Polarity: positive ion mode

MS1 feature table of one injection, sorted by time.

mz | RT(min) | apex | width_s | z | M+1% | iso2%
241.877 | 13.07 | 1.8e1 | 2 | - | - | -
549.365 | 13.07 | 1.7e1 | 4 | - | - | -
140.957 | 13.07 | 1.5e1 | 6 | - | - | -
839.421 | 13.09 | 3.9e1 | 17 | - | - | -
143.963 | 13.10 | 3.8e1 | 13 | - | - | -
340.338 | 13.10 | 1.8e1 | 8 | - | - | -
139.990 | 13.11 | 5.9e1 | 33 | - | - | -
182.964 | 13.11 | 3.7e1 | 5 | - | - | -
158.002 | 13.11 | 1.7e1 | 3 | - | - | -
165.985 | 13.11 | 1.5e1 | 6 | - | - | -
493.130 | 13.12 | 2.0e1 | 3 | - | - | -
591.037 | 13.12 | 1.3e1 | 4 | - | - | -
186.974 | 13.13 | 3.3e1 | 8 | - | - | -
335.251 | 13.13 | 2.1e1 | 4 | - | - | -
101.074 | 13.13 | 1.9e1 | 20 | - | - | -
145.953 | 13.13 | 1.8e1 | 5 | - | - | -
113.018 | 13.14 | 2.8e1 | 29 | - | - | -
182.958 | 13.15 | 2.8e1 | 5 | - | - | -
493.137 | 13.15 | 2.6e1 | 2 | - | - | -
419.238 | 13.17 | 2.5e1 | 3 | - | - | -
157.999 | 13.17 | 1.3e1 | 6 | - | - | -
154.968 | 13.18 | 1.7e1 | 4 | - | - | -
490.148 | 13.18 | 1.3e1 | 2 | - | - | -
117.963 | 13.18 | 1.3e1 | 11 | - | - | -
115.967 | 13.18 | 2.3e1 | 7 | - | - | -
353.252 | 13.19 | 3.3e1 | 4 | - | - | -
340.336 | 13.19 | 2.6e1 | 4 | - | - | -
925.327 | 13.19 | 1.7e1 | 5 | - | - | -
184.983 | 13.21 | 4.6e1 | 7 | - | - | -
137.964 | 13.21 | 1.3e1 | 5 | - | - | -
182.963 | 13.23 | 2.9e1 | 5 | - | - | -
243.874 | 13.23 | 2.1e1 | 7 | - | - | -
591.042 | 13.25 | 2.3e1 | 5 | - | - | -
263.226 | 13.26 | 7.0e1 | 13 | - | - | -
592.035 | 13.26 | 1.7e1 | 3 | - | - | -
869.415 | 13.27 | 5.0e1 | 3 | 1 | 49 | -
182.959 | 13.27 | 2.7e1 | 3 | - | - | -
101.012 | 13.27 | 1.2e1 | 4 | - | - | -
339.265 | 13.28 | 2.5e1 | 8 | - | - | -
418.218 | 13.29 | 4.6e1 | 15 | - | - | -
591.050 | 13.29 | 2.0e1 | 10 | - | - | -
840.416 | 13.29 | 1.7e1 | 3 | - | - | -
491.132 | 13.29 | 6.5e1 | 6 | 1 | 39 | 53
143.962 | 13.29 | 4.3e1 | 14 | - | - | -
158.962 | 13.30 | 3.6e1 | 7 | - | - | -
458.210 | 13.30 | 2.6e1 | 3 | - | - | -
155.004 | 13.30 | 1.5e1 | 4 | - | - | -
243.877 | 13.32 | 2.1e1 | 10 | - | - | -
158.002 | 13.32 | 1.5e1 | 15 | - | - | -
113.969 | 13.33 | 1.6e1 | 8 | - | - | -
593.036 | 13.33 | 1.3e1 | 6 | - | - | -
182.961 | 13.34 | 3.1e1 | 3 | - | - | -
165.988 | 13.34 | 1.9e1 | 5 | - | - | -
335.235 | 13.34 | 1.5e1 | 6 | - | - | -
141.984 | 13.34 | 4.0e1 | 6 | - | - | -
115.970 | 13.34 | 2.9e1 | 3 | - | - | -
840.437 | 13.34 | 1.6e1 | 5 | - | - | -
258.896 | 13.34 | 1.2e1 | 2 | - | - | -
353.248 | 13.35 | 2.8e1 | 4 | - | - | -
223.983 | 13.35 | 2.3e1 | 3 | - | - | -
457.206 | 13.36 | 6.2e1 | 3 | - | - | -
112.520 | 13.36 | 2.9e1 | 14 | - | - | -
142.986 | 13.37 | 1.7e1 | 6 | - | - | -
154.970 | 13.37 | 1.5e1 | 7 | - | - | -
186.977 | 13.38 | 2.8e1 | 12 | - | - | -
115.965 | 13.38 | 2.5e1 | 4 | - | - | -
245.877 | 13.39 | 1.3e1 | 5 | - | - | -
338.261 | 13.40 | 5.7e1 | 7 | - | - | -
489.133 | 13.40 | 1.8e1 | 5 | - | - | -
110.022 | 13.40 | 1.7e1 | 12 | - | - | -
140.997 | 13.40 | 3.5e1 | 9 | - | - | -
336.307 | 13.40 | 2.7e1 | 5 | - | - | -
100.018 | 13.41 | 1.2e1 | 7 | - | - | -
158.959 | 13.42 | 2.1e1 | 5 | - | - | -
115.969 | 13.43 | 2.7e1 | 11 | - | - | -
112.517 | 13.43 | 1.9e1 | 6 | - | - | -
457.198 | 13.44 | 3.8e1 | 6 | - | - | -
142.991 | 13.44 | 1.5e1 | 7 | - | - | -
540.160 | 13.45 | 5.9e1 | 4 | - | - | -
139.992 | 13.45 | 4.6e1 | 4 | - | - | -
457.206 | 13.45 | 3.8e1 | 5 | - | - | -
338.256 | 13.45 | 3.7e1 | 6 | - | - | -
1023.366 | 13.45 | 3.2e1 | 5 | - | - | -
918.430 | 13.46 | 3.6e1 | 9 | - | - | -
101.076 | 13.46 | 2.2e1 | 14 | - | - | -
1018.347 | 13.46 | 1.3e1 | 4 | - | - | -
511.189 | 13.47 | 3.7e1 | 4 | - | - | -
511.196 | 13.48 | 6.0e1 | 5 | - | - | -
186.973 | 13.48 | 2.6e1 | 4 | - | - | -
1503.583 | 13.48 | 2.3e1 | 4 | - | - | -
939.396 | 13.48 | 1.2e1 | 3 | - | - | -
540.148 | 13.49 | 7.4e1 | 7 | - | - | -
893.413 | 13.49 | 2.2e1 | 3 | - | - | -
529.350 | 13.49 | 1.5e1 | 2 | - | - | -
967.452 | 13.50 | 4.0e1 | 6 | - | - | -
143.960 | 13.50 | 3.9e1 | 10 | - | - | -
291.101 | 13.50 | 2.2e1 | 8 | - | - | -
701.421 | 13.50 | 1.3e1 | 4 | - | - | -
507.211 | 13.51 | 3.0e1 | 3 | - | - | -
536.149 | 13.51 | 4.5e1 | 17 | - | - | -
140.997 | 13.51 | 3.4e1 | 4 | - | - | -
538.141 | 13.51 | 3.3e1 | 5 | - | - | -
712.144 | 13.51 | 2.1e1 | 5 | - | - | -
781.240 | 13.51 | 1.7e1 | 5 | - | - | -
243.871 | 13.51 | 1.7e1 | 4 | - | - | -
713.144 | 13.52 | 2.9e1 | 10 | - | - | -
145.953 | 13.52 | 1.8e1 | 7 | - | - | -
609.117 | 13.52 | 1.6e1 | 3 | - | - | -
484.246 | 13.53 | 5.0e1 | 16 | - | - | -
509.254 | 13.53 | 2.4e1 | 8 | - | - | -
1020.398 | 13.53 | 1.4e1 | 7 | - | - | -
1009.388 | 13.53 | 1.3e1 | 4 | - | - | -
484.238 | 13.54 | 5.4e1 | 5 | - | - | -
291.597 | 13.54 | 4.4e1 | 9 | - | - | -
580.172 | 13.54 | 2.7e1 | 9 | - | - | -
435.223 | 13.54 | 2.1e1 | 4 | - | - | -
141.979 | 13.55 | 3.5e1 | 6 | - | - | -
435.229 | 13.55 | 2.6e1 | 7 | - | - | -
579.149 | 13.55 | 1.9e1 | 4 | - | - | -
100.016 | 13.55 | 1.7e1 | 15 | - | - | -
290.595 | 13.56 | 7.6e1 | 19 | - | - | -
300.963 | 13.56 | 3.2e1 | 14 | - | - | -
709.137 | 13.56 | 2.1e1 | 4 | - | - | -
313.249 | 13.56 | 5.7e1 | 4 | - | - | -
711.155 | 13.56 | 5.5e1 | 7 | - | - | -
540.657 | 13.56 | 1.9e1 | 3 | - | - | -
269.083 | 13.56 | 1.7e1 | 4 | - | - | -
527.214 | 13.56 | 1.5e1 | 6 | - | - | -
947.447 | 13.57 | 3.8e1 | 4 | - | - | -
537.156 | 13.58 | 5.4e1 | 11 | - | - | -
578.151 | 13.58 | 5.4e1 | 9 | - | - | -
291.590 | 13.58 | 3.3e1 | 8 | - | - | -
449.221 | 13.58 | 2.5e1 | 11 | - | - | -
528.285 | 13.58 | 2.2e1 | 5 | - | - | -
539.647 | 13.58 | 1.9e1 | 6 | - | - | -
165.985 | 13.58 | 1.6e1 | 5 | - | - | -
919.445 | 13.58 | 1.4e1 | 3 | - | - | -
607.124 | 13.58 | 1.3e1 | 4 | - | - | -
511.191 | 13.59 | 6.5e1 | 6 | 1 | 54 | -
186.976 | 13.59 | 2.4e1 | 4 | - | - | -
158.960 | 13.59 | 2.2e1 | 4 | - | - | -
988.421 | 13.60 | 4.9e1 | 9 | - | - | -
1023.352 | 13.60 | 4.2e1 | 10 | - | - | -
507.217 | 13.60 | 2.8e1 | 5 | - | - | -
685.075 | 13.60 | 2.3e1 | 4 | - | - | -
1019.345 | 13.60 | 2.2e1 | 5 | - | - | -
641.062 | 13.60 | 2.2e1 | 8 | - | - | -
514.274 | 13.60 | 1.7e1 | 3 | - | - | -
154.966 | 13.61 | 1.3e1 | 12 | - | - | -
507.230 | 13.62 | 3.4e1 | 4 | - | - | -
145.958 | 13.62 | 2.1e1 | 5 | - | - | -
113.974 | 13.62 | 1.8e1 | 5 | - | - | -
687.071 | 13.62 | 1.5e1 | 2 | - | - | -
780.744 | 13.62 | 1.4e1 | 5 | - | - | -
141.984 | 13.62 | 3.7e1 | 6 | - | - | -
300.960 | 13.62 | 2.7e1 | 6 | - | - | -
1009.386 | 13.62 | 1.7e1 | 5 | - | - | -
418.220 | 13.62 | 1.2e1 | 5 | - | - | -
1019.363 | 13.63 | 2.7e1 | 4 | - | - | -
967.475 | 13.64 | 3.1e1 | 3 | - | - | -
540.654 | 13.64 | 1.2e1 | 4 | - | - | -
711.149 | 13.65 | 4.5e1 | 5 | - | - | -
973.340 | 13.65 | 1.5e1 | 10 | - | - | -
1018.366 | 13.65 | 1.4e1 | 6 | - | - | -
138.974 | 13.67 | 1.4e1 | 7 | - | - | -
338.256 | 13.67 | 2.1e1 | 4 | - | - | -
101.078 | 13.67 | 1.9e1 | 5 | - | - | -
263.231 | 13.69 | 2.7e1 | 4 | - | - | -
435.226 | 13.69 | 2.5e1 | 5 | - | - | -
145.953 | 13.71 | 1.5e1 | 9 | - | - | -
223.984 | 13.72 | 2.1e1 | 5 | - | - | -
333.121 | 13.72 | 1.9e1 | 4 | - | - | -
115.964 | 13.72 | 1.9e1 | 5 | - | - | -
101.513 | 13.73 | 1.3e1 | 7 | - | - | -
418.218 | 13.74 | 2.4e1 | 5 | - | - | -
491.144 | 13.78 | 2.3e1 | 3 | - | - | -
457.209 | 13.78 | 3.6e1 | 6 | - | - | -
115.968 | 13.78 | 2.5e1 | 17 | - | - | -
473.313 | 13.78 | 1.6e1 | 5 | - | - | -
840.399 | 13.78 | 1.4e1 | 4 | - | - | -
639.094 | 13.78 | 1.2e1 | 6 | - | - | -
158.963 | 13.79 | 2.0e1 | 6 | - | - | -
506.203 | 13.79 | 1.7e1 | 4 | - | - | -
435.226 | 13.80 | 2.6e1 | 5 | - | - | -
417.214 | 13.82 | 6.9e1 | 13 | - | - | -
184.984 | 13.82 | 6.0e1 | 13 | - | - | -
418.212 | 13.82 | 1.9e1 | 4 | - | - | -
145.954 | 13.83 | 1.9e1 | 6 | - | - | -
142.992 | 13.83 | 1.9e1 | 5 | - | - | -
429.298 | 13.83 | 1.8e1 | 3 | - | - | -
337.259 | 13.85 | 6.3e1 | 10 | - | - | -
141.989 | 13.87 | 3.3e1 | 4 | - | - | -
341.249 | 13.87 | 1.3e1 | 6 | - | - | -
140.996 | 13.88 | 4.2e1 | 7 | - | - | -
110.022 | 13.89 | 2.1e1 | 18 | - | - | -
312.251 | 13.89 | 1.3e1 | 5 | - | - | -
186.973 | 13.92 | 3.7e1 | 3 | - | - | -
141.983 | 13.94 | 5.2e1 | 9 | - | - | -
447.231 | 13.94 | 1.5e1 | 6 | - | - | -
156.990 | 13.94 | 1.4e1 | 4 | - | - | -
